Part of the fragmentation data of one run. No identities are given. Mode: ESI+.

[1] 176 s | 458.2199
major, > 20 % at m/z 376.2281 / 456.2240 / 458.2202.
minor, ≤ 20 % at m/z 140.0531 / 141.0592 / 145.1022 / 149.1132 / 166.0687 / 168.0477 / 180.0865 / 185.1124 / 194.0609 / 264.0941 / 358.2223 / 359.2245 / 377.2314 / 438.2150 / 439.2162.

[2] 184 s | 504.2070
major, > 20 % at m/z 152.0524 / 153.0612 / 168.0464 / 208.0782 / 209.0854 / 220.0786 / 486.2005 / 504.2102.
minor, ≤ 20 % at m/z 154.0470 / 180.0472 / 180.0834 / 238.0884 / 286.1218 / 356.0977 / 358.1809 / 372.2011 / 390.2068 / 487.2029.

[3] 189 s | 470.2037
major, > 20 % at m/z 470.2030.
minor, ≤ 20 % at m/z 97.0104 / 129.0353 / 140.0529 / 143.0866 / 152.0539 / 156.0492 / 157.0326 / 161.0965 / 166.0687 / 168.0485 / 170.0628 / 198.0922 / 232.0804 / 250.1237 / 279.1292 / 390.2092 / 438.1736.

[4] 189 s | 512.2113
major, > 20 % at m/z 400.2438 / 512.2134.
minor, ≤ 20 % at m/z 117.0728 / 129.0721 / 221.0362 / 299.1065 / 328.2269 / 360.2536 / 378.2588 / 401.2418 / 474.2553.

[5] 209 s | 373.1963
major, > 20 % at m/z 97.0093 / 107.0859 / 111.0429 / 119.0930 / 133.0982 / 138.0325 / 140.0523 / 149.0963 / 152.0525 / 152.9610 / 161.0967 / 163.0547 / 163.1105 / 173.0804 / 176.1120 / 192.0793 / 344.2053 / 358.2180.

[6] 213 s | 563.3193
major, > 20 % at m/z 163.0723 / 563.3186.
minor, ≤ 20 % at m/z 119.0857 / 151.0712 / 161.0576 / 164.0740 / 263.1276 / 289.1723 / 319.1882 / 343.2002 / 357.2050 / 362.2005 / 401.2270 / 427.2412 / 461.2509 / 462.2536 / 529.3163 / 530.3165.

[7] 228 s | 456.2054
major, > 20 % at m/z 168.0469 / 456.2039.
minor, ≤ 20 % at m/z 126.0011 / 140.0521 / 143.0855 / 152.0530 / 153.0628 / 156.0461 / 169.0504 / 170.0415 / 177.0547 / 178.0704 / 184.0463 / 190.0637 / 206.0635 / 218.0610 / 220.0739 / 326.1149.

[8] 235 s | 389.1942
major, > 20 % at m/z 107.0488 / 124.0215 / 128.0623 / 131.0829 / 161.0952 / 166.0688 / 191.0693 / 231.0979 / 245.1125 / 303.1241 / 374.2151.
minor, ≤ 20 % at m/z 97.0089 / 105.0682 / 129.0686 / 138.0354 / 180.0853 / 205.0826 / 342.1857.

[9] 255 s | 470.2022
major, > 20 % at m/z 178.0678 / 179.0757 / 340.1056 / 470.2017.
minor, ≤ 20 % at m/z 97.0112 / 152.0521 / 153.0622 / 164.0524 / 166.0688 / 192.0829 / 218.0984 / 341.1027 / 342.1844 / 373.1974 / 374.2210 / 404.1586 / 440.1853 / 452.1938.

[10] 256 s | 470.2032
major, > 20 % at m/z 178.0681 / 179.0766 / 340.1027 / 470.2040.
minor, ≤ 20 % at m/z 118.0634 / 152.0525 / 153.0615 / 180.0786 / 192.0822 / 204.0834 / 218.1001 / 230.0978 / 232.1163 / 233.1214 / 260.1109 / 340.1685 / 374.2129 / 436.1987.

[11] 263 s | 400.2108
major, > 20 % at m/z 400.2100.
minor, ≤ 20 % at m/z 189.0741 / 203.0905 / 300.1579 / 301.1386 / 302.1482 / 318.1657 / 319.1493 / 320.1569 / 382.1947 / 383.2076 / 398.2342.

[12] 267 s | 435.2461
major, > 20 % at m/z 229.1179 / 435.2458.
minor, ≤ 20 % at m/z 107.0899 / 109.1006 / 149.1301 / 167.1412 / 168.0466 / 185.1553 / 230.1209 / 259.1220 / 267.0874 / 285.0989 / 319.1201 / 401.3439.

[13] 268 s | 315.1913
major, > 20 % at m/z 315.1902.
minor, ≤ 20 % at m/z 141.0711 / 149.0602 / 259.1201 / 299.2000 / 313.1750.

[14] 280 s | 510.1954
major, > 20 % at m/z 398.2288 / 510.1958.
minor, ≤ 20 % at m/z 123.0919 / 208.1340 / 219.0942 / 234.0900 / 290.1328 / 318.1171 / 319.1091 / 326.2144 / 342.0840 / 358.2417 / 359.2371 / 376.2507 / 377.2427 / 380.2246 / 399.2315 / 492.2112.

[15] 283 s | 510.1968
major, > 20 % at m/z 398.2301 / 510.1970.
minor, ≤ 20 % at m/z 107.0467 / 111.0437 / 161.0950 / 201.1268 / 202.1169 / 220.0746 / 227.1448 / 234.0942 / 290.1200 / 318.1163 / 358.2386 / 359.2432 / 376.2487 / 380.2199 / 399.2293 / 492.1889.

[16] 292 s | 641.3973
major, > 20 % at m/z 246.1577 / 331.1847 / 333.2017 / 355.1860 / 356.1927 / 357.2007.
minor, ≤ 20 % at m/z 188.0804 / 267.1342 / 268.1400 / 297.1409 / 309.2023 / 313.1766 / 315.1524 / 332.1879 / 334.2045 / 353.1657 / 358.2017 / 359.2168.

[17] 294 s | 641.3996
major, > 20 % at m/z 246.1589 / 331.1861 / 333.2045 / 334.2068 / 355.1865.
minor, ≤ 20 % at m/z 116.9907 / 159.0391 / 205.1193 / 227.1010 / 247.1609 / 268.1407 / 269.1455 / 278.1461 / 285.1424 / 332.1910 / 356.1891 / 359.2229 / 398.1515.

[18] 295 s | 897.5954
major, > 20 % at m/z 211.0647 / 229.0743 / 247.0858 / 307.1565 / 325.1680 / 343.1782 / 383.1750 / 479.2686 / 611.3829 / 612.3832.
minor, ≤ 20 % at m/z 230.0771 / 248.0876 / 261.1039 / 308.1587 / 344.1825 / 345.1819 / 480.2733 / 613.3879.

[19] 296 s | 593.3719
major, > 20 % at m/z 309.2042.
minor, ≤ 20 % at m/z 149.0934 / 166.0964 / 207.0987 / 310.2075.

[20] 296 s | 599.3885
major, > 20 % at m/z 291.1933 / 309.2025 / 310.2045.
minor, ≤ 20 % at m/z 149.0965 / 150.0998 / 195.0981 / 207.0969 / 246.1573 / 278.1514 / 287.1613 / 292.1978 / 311.2081 / 313.1736 / 314.1817 / 315.1936 / 331.1870 / 333.2032 / 334.2049.

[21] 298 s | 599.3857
major, > 20 % at m/z 291.1930.
minor, ≤ 20 % at m/z 207.0997 / 208.1026 / 292.1960 / 293.2076 / 309.2029 / 310.2073 / 315.1934 / 333.2020 / 334.2025.

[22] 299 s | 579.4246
major, > 20 % at m/z 275.2013 / 291.1931.
minor, ≤ 20 % at m/z 105.0680 / 121.1023 / 137.0975 / 149.1309 / 207.0981 / 233.1867 / 235.1688 / 251.2010 / 269.2094 / 276.2047 / 292.1969 / 293.2068 / 309.2048 / 561.4125 / 579.4296.

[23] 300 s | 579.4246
major, > 20 % at m/z 275.1998 / 291.1931 / 292.1968.
minor, ≤ 20 % at m/z 109.1003 / 119.0854 / 145.1009 / 147.1196 / 149.1304 / 155.1051 / 165.1238 / 171.1009 / 217.1955 / 251.2003 / 269.2096 / 276.2020 / 293.2066 / 309.2029 / 579.4244.

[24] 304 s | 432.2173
major, > 20 % at m/z 414.2050 / 432.2166.
minor, ≤ 20 % at m/z 148.0742 / 175.0951 / 189.1181 / 398.2121 / 400.1842 / 415.2049.

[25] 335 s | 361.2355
major, > 20 % at m/z 361.2357.
minor, ≤ 20 % at m/z 98.9751.

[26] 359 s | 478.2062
major, > 20 % at m/z 344.2574 / 478.2057.
minor, ≤ 20 % at m/z 100.0757 / 105.0720 / 117.0749 / 119.0847 / 131.0886 / 145.1045 / 146.1042 / 148.0713 / 171.1147 / 174.0851 / 207.0954 / 230.1878 / 345.2581 / 366.2387 / 367.2386 / 368.2547.

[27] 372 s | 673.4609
major, > 20 % at m/z 191.0684 / 337.2350 / 359.2204 / 360.2229.
minor, ≤ 20 % at m/z 149.0937 / 179.0671 / 192.0708 / 231.1024 / 235.1300 / 279.8882 / 319.2242 / 320.2200 / 338.2379 / 339.2312 / 341.2097 / 342.2061 / 357.1702 / 361.2344.

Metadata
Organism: Cyanobacteria
Mass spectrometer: maXis
Data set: Cyanobacteria Plate 32 33 34
